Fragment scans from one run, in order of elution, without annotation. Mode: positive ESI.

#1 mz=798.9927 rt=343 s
{"ms2": [[780.5782, 7], [740.4888, 4], [409.3035, 5], [392.2940, 15], [391.3059, 7], [391.2819, 100], [279.1538, 15], [184.0725, 58], [167.0324, 9], [149.0246, 17]]}

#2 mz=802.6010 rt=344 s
{"ms2": [[799.9962, 5], [785.5303, 55], [743.4621, 8], [729.4677, 13], [619.4692, 7], [220.1770, 69], [219.1741, 100], [203.1431, 6]]}

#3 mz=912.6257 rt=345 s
{"ms2": [[912.6189, 38], [854.5711, 100], [184.0719, 8]]}

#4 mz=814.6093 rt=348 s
{"ms2": [[756.5543, 100], [755.4626, 6], [631.4697, 5], [184.0731, 11]]}

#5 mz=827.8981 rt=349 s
{"ms2": [[825.9206, 5], [810.6203, 5], [809.5853, 29], [808.5651, 6], [807.5618, 26], [806.5810, 14], [806.5527, 8], [803.5758, 7], [803.5317, 15], [802.5337, 44], [793.4837, 5], [769.5636, 8], [769.4780, 100], [768.4625, 86], [767.4532, 7], [743.4716, 6], [725.5543, 8], [669.4787, 8], [645.4825, 86], [644.4781, 73], [643.4618, 6], [623.4960, 9], [620.4626, 7], [619.4682, 5], [184.0728, 67], [146.9808, 6]]}

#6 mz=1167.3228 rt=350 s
{"ms2": [[1167.3265, 100], [853.5532, 3], [852.5526, 7], [830.5711, 5], [829.5612, 4], [829.5336, 3], [828.5825, 3], [828.5480, 12], [803.5500, 3], [802.5339, 12], [781.5648, 2], [780.5497, 2], [778.5511, 3], [726.5947, 3], [726.5530, 20], [725.5553, 52], [703.5866, 6], [703.5590, 4], [667.4729, 2], [666.4828, 6]]}

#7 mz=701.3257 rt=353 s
{"ms2": [[550.4080, 24], [548.4148, 12], [184.0718, 100]]}

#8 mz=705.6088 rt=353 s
{"ms2": [[703.3240, 7], [687.5698, 12], [186.0770, 31], [185.0756, 57], [184.0725, 100], [124.9995, 4]]}

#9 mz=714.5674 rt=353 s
{"ms2": [[704.5798, 11], [703.5745, 100], [666.4819, 24], [573.4883, 6], [542.4890, 13], [184.0717, 32]]}

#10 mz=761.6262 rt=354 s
{"ms2": [[761.6254, 23], [703.5746, 100], [184.0729, 21]]}

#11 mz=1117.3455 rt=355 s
{"ms2": [[1117.3326, 100], [828.5477, 4], [806.5663, 4], [805.5561, 10], [804.5485, 8], [727.5678, 9], [726.5582, 48], [725.5526, 90], [704.5744, 5], [703.5732, 33], [667.4865, 5], [666.4775, 9]]}

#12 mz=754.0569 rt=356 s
{"ms2": [[754.0602, 18], [745.4791, 11], [726.5615, 15], [725.5570, 100], [704.5774, 10], [703.5719, 85], [666.4848, 21], [621.4859, 8], [542.4903, 9], [184.0734, 40]]}

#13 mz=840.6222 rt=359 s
{"ms2": [[840.6100, 38], [782.5688, 100], [184.0732, 10]]}

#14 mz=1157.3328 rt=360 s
{"ms2": [[1157.3228, 100], [1035.5060, 4], [828.5450, 7], [828.0689, 3], [808.5943, 3], [807.5964, 7], [805.5810, 7], [805.5377, 8], [804.5738, 6], [804.5438, 11], [780.5551, 8], [779.5647, 12], [779.5414, 11], [778.5463, 8], [778.5226, 16], [766.5607, 2], [766.5139, 4], [757.5508, 4], [756.5711, 7], [753.5708, 10], [752.5721, 17], [751.5681, 13], [751.5396, 2], [729.5743, 3], [728.5091, 3], [726.5447, 4], [719.4821, 4], [651.5416, 3]]}

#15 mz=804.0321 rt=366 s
{"ms2": [[786.5471, 9], [784.5747, 27], [783.5619, 24], [782.5928, 12], [745.5086, 6], [745.4778, 12], [663.5523, 14], [621.4686, 20], [413.2759, 17], [185.0845, 4], [184.0726, 100]]}

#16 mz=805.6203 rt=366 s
{"ms2": [[805.6224, 100], [803.9933, 2], [184.0727, 57]]}

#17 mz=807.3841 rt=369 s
{"ms2": [[804.9993, 21], [185.0743, 31], [184.9609, 4], [184.8568, 5], [184.0720, 100], [124.9995, 10], [86.0973, 4]]}

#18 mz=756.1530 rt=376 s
{"ms2": [[615.5501, 4], [184.0715, 100]]}

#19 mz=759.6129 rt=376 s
{"ms2": [[757.1536, 25], [497.3437, 6], [496.3391, 4], [185.0748, 48], [184.9654, 4], [184.8574, 8], [184.0728, 100], [125.0000, 11], [86.0976, 5]]}

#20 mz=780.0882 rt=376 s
{"ms2": [[760.5783, 42], [759.5723, 99], [758.5668, 58], [721.4788, 100], [597.4848, 73], [575.4987, 17], [185.0742, 5], [184.0726, 32], [146.9811, 6]]}

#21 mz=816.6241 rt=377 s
{"ms2": [[816.6148, 28], [758.5694, 100], [184.0730, 12]]}

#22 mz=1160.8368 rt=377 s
{"ms2": [[1160.8425, 58], [805.5558, 24], [804.5516, 48], [783.5790, 18], [782.5679, 43], [781.5575, 44], [780.5466, 100], [759.5735, 32], [758.5701, 59], [184.0729, 10]]}

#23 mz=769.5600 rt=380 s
{"ms2": [[759.5747, 14], [758.5695, 100], [721.4788, 14], [597.4847, 10], [184.0726, 21]]}

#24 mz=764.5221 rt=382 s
{"ms2": [[764.5284, 92], [623.5038, 100], [579.5347, 64]]}

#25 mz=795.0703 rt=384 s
{"ms2": [[795.0750, 9], [787.5939, 16], [786.5969, 21], [785.5909, 27], [784.5849, 100], [783.5762, 12], [782.5665, 7], [781.5508, 8], [780.5487, 10], [759.5756, 6], [758.5748, 14], [747.4950, 13], [623.4963, 11], [184.0735, 23]]}

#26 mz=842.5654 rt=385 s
{"ms2": [[784.5857, 100], [783.4920, 5], [659.5009, 4], [184.0735, 14]]}

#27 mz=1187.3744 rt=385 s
{"ms2": [[1187.3624, 34], [808.5752, 6], [807.5684, 22], [806.5674, 100], [785.5897, 14], [784.5795, 71], [747.4938, 6], [623.4974, 6], [184.0726, 8]]}

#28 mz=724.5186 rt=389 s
{"ms2": [[724.5272, 100], [707.4731, 2], [689.4769, 1], [599.4865, 3], [583.5104, 27], [390.2887, 1], [390.2736, 4], [388.2597, 8], [361.2717, 2], [337.2744, 14], [335.2791, 2], [335.2517, 6], [219.1755, 5]]}

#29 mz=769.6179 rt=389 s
{"ms2": [[752.5524, 10], [580.5370, 100], [579.5345, 16]]}

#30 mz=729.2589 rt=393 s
{"ms2": [[370.3545, 5], [184.0723, 100]]}

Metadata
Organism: Mus musculus
Sample: treatment: high-fat diet; material: plasma; time: 16 weeks of age; strain: C57BL/6
Data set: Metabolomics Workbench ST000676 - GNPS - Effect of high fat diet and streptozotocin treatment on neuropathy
